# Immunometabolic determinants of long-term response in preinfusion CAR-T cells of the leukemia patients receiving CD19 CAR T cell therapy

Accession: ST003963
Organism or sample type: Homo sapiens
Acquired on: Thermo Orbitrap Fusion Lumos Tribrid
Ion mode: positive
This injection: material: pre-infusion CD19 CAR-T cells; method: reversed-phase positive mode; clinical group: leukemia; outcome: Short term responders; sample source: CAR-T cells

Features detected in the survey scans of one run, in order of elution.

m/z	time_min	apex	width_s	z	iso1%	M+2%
705.3905	5.24	6.4e5	4	-	-	-
768.9694	5.24	6.1e5	4	-	-	-
1072.0862	5.24	6.0e5	3	-	-	-
744.8631	5.24	5.8e5	3	-	-	-
819.0482	5.24	5.4e5	3	-	-	-
659.5936	5.24	5.1e5	2	-	-	-
1224.8113	5.24	4.3e5	3	-	-	-
845.7662	5.24	4.2e5	3	2	132	-
660.0567	5.24	3.7e5	5	-	-	-
1071.0825	5.24	3.2e5	4	-	-	-
1224.9538	5.24	2.8e5	3	-	-	-
123.1168	5.24	2.8e5	4	-	-	-
818.8465	5.24	2.8e5	3	2	99	-
715.8936	5.24	2.4e5	5	-	-	-
768.8785	5.24	2.4e5	6	-	-	-
650.8219	5.24	2.3e5	3	-	-	-
1427.9434	5.24	2.3e5	3	3	141	-
1208.0888	5.24	2.2e5	3	-	-	-
909.7171	5.24	2.1e5	4	3	193	-
855.6648	5.24	2.1e5	3	-	-	-
819.5491	5.24	2.0e5	3	-	-	-
818.7472	5.24	1.9e5	4	2	149	-
940.2964	5.24	1.8e5	4	-	-	-
1056.9531	5.24	1.8e5	4	2	158	-
952.8556	5.25	1.3e6	4	-	-	-
769.3337	5.25	1.1e6	4	-	-	-
769.1521	5.25	1.1e6	4	-	-	-
705.2238	5.25	9.4e5	4	-	-	-
715.0610	5.25	8.6e5	3	-	-	-
779.9747	5.25	8.6e5	4	-	-	-
659.7484	5.25	7.8e5	3	-	-	-
1071.2088	5.25	7.1e5	3	2	146	-
846.1665	5.25	6.7e5	3	-	-	-
846.0669	5.25	6.5e5	3	-	-	-
659.9028	5.25	6.4e5	3	-	-	-
1224.5245	5.25	6.3e5	3	-	-	-
952.1874	5.25	5.5e5	3	1	68	-
939.9615	5.25	5.5e5	4	-	-	-
769.4258	5.25	5.3e5	4	-	-	-
939.8498	5.25	5.1e5	4	-	-	-
